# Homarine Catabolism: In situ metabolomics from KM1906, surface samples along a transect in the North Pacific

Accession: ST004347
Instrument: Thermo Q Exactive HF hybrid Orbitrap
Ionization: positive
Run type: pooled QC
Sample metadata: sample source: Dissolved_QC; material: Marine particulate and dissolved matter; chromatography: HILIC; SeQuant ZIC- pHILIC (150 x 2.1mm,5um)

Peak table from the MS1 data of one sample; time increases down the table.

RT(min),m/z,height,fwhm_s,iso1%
20.70,89.080,2.4e4,154,-
20.70,338.870,1.7e4,7,-
20.71,430.900,2.3e4,26,-
20.71,280.163,1.8e4,45,-
20.71,537.863,1.7e4,10,-
20.74,171.960,2.0e4,19,-
20.76,120.973,6.2e4,172,-
20.76,346.982,5.7e4,149,-
20.77,256.984,4.1e4,81,-
20.77,280.984,3.3e4,44,-
20.77,292.908,2.0e4,18,-
20.77,469.939,1.8e4,30,-
20.79,373.946,4.7e4,57,-
20.79,221.017,3.5e4,97,-
20.79,620.847,2.1e4,29,-
20.79,188.948,1.7e4,7,-
20.79,217.951,1.7e4,22,-
20.80,151.097,1.9e4,16,-
20.83,227.236,2.2e4,42,-
20.83,419.894,2.2e4,70,-
20.85,124.041,3.7e4,21,-
20.85,244.933,2.4e4,6,-
20.87,412.889,2.6e4,78,-
20.87,128.144,1.9e4,44,-
20.87,230.175,1.8e4,39,-
20.88,120.072,1.7e4,29,-
20.90,251.978,2.5e4,82,-
20.90,198.950,2.0e4,41,-
20.90,72.045,1.8e4,31,-
20.91,181.123,2.2e4,74,-
20.91,352.937,2.1e4,19,-
20.94,322.867,2.2e4,23,-
20.96,397.915,1.8e4,32,-
20.97,107.086,2.2e4,94,-
20.97,172.133,1.9e4,29,-
20.99,274.937,2.5e4,59,-
20.99,434.870,2.2e4,87,-
20.99,454.878,2.0e4,39,-
20.99,110.060,2.0e4,48,-
20.99,288.014,1.8e4,40,-
20.99,274.274,1.7e4,19,-
21.00,148.112,2.0e4,19,-
21.00,544.807,1.8e4,14,-
21.04,107.967,1.8e4,45,-
21.08,202.144,1.8e4,20,-
21.08,338.909,1.8e4,32,-
21.10,124.097,1.9e4,30,-
21.11,124.041,4.1e4,9,-
21.13,119.040,9.5e4,128,-
21.13,170.154,2.1e4,17,-
21.13,125.091,2.0e4,23,-
21.13,355.369,1.7e4,42,-
21.13,173.081,1.7e4,13,-
21.13,620.846,1.7e4,5,-
21.16,300.924,1.7e4,49,-
21.17,128.107,2.1e4,124,-
21.17,419.047,1.9e4,8,-
21.17,218.985,1.7e4,16,-
21.19,214.255,2.4e4,13,-
21.19,336.860,2.3e4,30,-
21.19,353.935,2.2e4,10,-
21.19,172.116,1.9e4,29,-
21.21,335.945,3.5e4,11,-
21.21,395.920,2.2e4,36,-
21.21,358.842,1.8e4,8,-
21.21,94.046,1.7e4,12,-
21.22,178.123,2.1e4,22,-
21.22,230.140,2.0e4,11,-
21.24,166.050,2.2e4,68,-
21.24,447.348,1.8e4,19,-
21.24,234.116,1.7e4,26,-
21.24,334.961,1.7e4,8,-
21.25,259.916,2.8e4,24,-
21.25,447.926,2.2e4,114,-
21.25,233.121,1.9e4,20,-
21.27,181.939,5.4e4,24,-
21.27,379.901,2.2e4,84,-
21.27,82.014,2.1e4,54,-
21.27,502.880,2.0e4,44,-
21.27,524.858,1.9e4,26,-
21.27,360.988,1.8e4,27,-
21.27,322.868,1.7e4,14,-
21.28,185.941,2.3e4,17,-
21.28,222.966,2.0e4,29,-
21.28,289.249,1.9e4,46,-
21.30,124.041,3.0e4,36,-
21.30,179.990,2.0e4,39,-
21.30,182.027,1.7e4,11,-
21.31,462.147,2.0e4,32,-
21.31,304.900,1.7e4,41,-
21.33,419.893,2.7e4,48,-
21.33,274.274,1.8e4,26,-
21.34,105.045,4.2e4,19,-
21.34,277.958,2.5e4,56,-
21.34,261.121,1.7e4,9,-
21.36,166.065,1.7e4,11,-
21.37,464.883,2.4e4,14,-
21.41,478.865,1.8e4,18,-
21.42,233.122,2.4e4,18,-
21.42,344.893,2.0e4,60,-
21.44,112.062,8.5e4,20,-
21.44,136.022,6.3e4,251,-
21.44,537.864,2.0e4,9,-
21.44,252.929,1.8e4,28,-
21.44,75.094,1.7e4,43,-
21.45,105.045,5.3e4,15,-
21.45,274.944,4.1e4,60,-
21.45,358.919,2.0e4,35,-
21.45,89.060,1.9e4,44,-
21.45,300.923,1.8e4,13,-
21.45,159.023,1.7e4,15,-
21.45,200.201,1.7e4,12,-
21.47,85.052,2.9e4,30,-
21.47,97.065,2.2e4,17,-
21.47,115.051,1.9e4,33,-
21.47,143.107,1.7e4,63,-
21.47,458.886,1.7e4,10,-
21.48,86.097,1.9e4,15,-
21.48,313.984,1.9e4,40,-
21.50,77.039,8.0e4,28,-
21.50,492.325,2.8e4,23,-
21.50,287.179,2.6e4,11,-
21.50,198.185,2.6e4,18,-
21.50,174.001,2.6e4,91,-
21.50,186.197,2.6e4,16,-
21.50,227.240,2.3e4,18,-
21.50,84.045,1.9e4,17,-
21.50,322.868,1.9e4,5,-
21.50,424.264,1.8e4,27,-
21.50,112.087,1.7e4,17,-
21.53,159.065,1.9e4,30,-
21.53,240.142,1.9e4,53,-
21.53,178.123,1.8e4,37,-
21.53,127.076,1.7e4,10,-
21.53,115.076,1.7e4,27,-
21.54,232.115,2.4e4,30,-
21.54,227.236,2.2e4,23,-
21.54,230.175,1.9e4,35,-
21.54,469.115,1.7e4,6,-
21.54,230.140,1.7e4,18,-
21.56,126.053,2.2e4,31,-
21.56,67.042,1.9e4,36,-
21.57,98.061,1.8e4,22,-
21.59,188.942,2.0e4,23,-
21.62,124.041,2.3e4,12,-
21.62,206.140,1.8e4,6,-
21.64,226.180,6.3e4,519,-
21.64,257.968,3.8e4,23,-
21.64,439.842,2.2e4,67,-
21.64,104.107,1.8e4,12,-
21.64,179.064,1.8e4,101,-
21.65,69.045,2.8e4,30,-
21.65,244.933,2.4e4,19,-
21.65,85.077,2.2e4,16,-
21.65,335.945,2.1e4,19,-
21.65,321.914,2.1e4,8,-
21.65,70.041,1.8e4,17,-
21.67,105.045,5.4e4,9,-
21.67,620.846,2.9e4,38,-
21.67,198.149,1.9e4,33,-
21.67,119.062,1.8e4,18,-
21.68,265.177,2.0e4,15,-
21.68,88.022,1.8e4,15,-
21.70,178.986,2.5e4,8,-
21.70,274.122,2.2e4,14,-
21.70,94.046,2.1e4,17,-
21.70,170.154,1.9e4,19,-
21.70,274.274,1.9e4,7,-
21.70,157.123,1.7e4,12,-
21.71,156.138,2.2e4,29,-
21.71,288.014,2.1e4,47,-
21.71,447.348,2.0e4,16,-
21.71,214.255,1.8e4,19,-
21.71,140.082,1.8e4,31,-
21.73,184.170,2.3e4,13,-
21.73,324.217,1.7e4,7,-
21.73,356.280,1.7e4,11,-
21.74,522.825,2.9e4,36,-
21.74,169.122,2.6e4,8,-
21.74,227.240,2.2e4,10,-
21.74,234.116,2.1e4,36,-
21.74,478.865,2.0e4,8,-
21.74,172.133,1.7e4,40,-
21.76,242.908,3.1e4,145,-
21.76,213.278,3.1e4,25,-
21.76,280.900,2.0e4,34,-
21.76,108.045,1.8e4,18,-
21.77,141.091,2.1e4,76,-
21.77,434.870,2.0e4,16,-
21.77,216.160,1.9e4,8,-
21.77,502.880,1.8e4,15,-
21.77,178.903,1.7e4,12,-
21.79,109.102,2.8e4,83,-
21.79,183.102,2.0e4,37,-
21.79,84.912,2.0e4,15,-
21.79,171.102,1.9e4,69,-
21.79,230.140,1.7e4,13,-
21.80,440.876,3.3e4,51,-
21.80,250.051,2.9e4,30,-
21.80,175.054,2.4e4,8,-
21.80,87.067,2.0e4,12,-
21.80,181.123,2.0e4,11,-
21.80,454.877,1.7e4,14,-
21.80,237.076,1.7e4,16,-
21.82,106.972,2.7e4,17,-
21.82,157.029,2.2e4,26,-
21.85,227.237,2.3e4,14,-
21.85,475.110,1.7e4,10,-
21.87,537.863,1.8e4,20,-
21.88,173.081,2.0e4,22,-
21.88,242.915,2.0e4,11,-
21.88,528.830,2.0e4,15,-
21.88,266.915,1.7e4,14,-
21.90,316.189,2.3e4,92,-
21.90,379.901,1.8e4,10,-
21.91,167.107,2.8e4,38,-
21.91,424.865,2.4e4,13,-
21.91,400.857,1.8e4,9,-
21.91,188.942,1.7e4,8,-
21.93,208.939,2.7e4,11,-
21.93,130.958,2.6e4,17,-
21.94,375.903,2.9e4,42,-
21.94,486.866,2.1e4,6,-
21.97,124.051,7.7e4,4,-
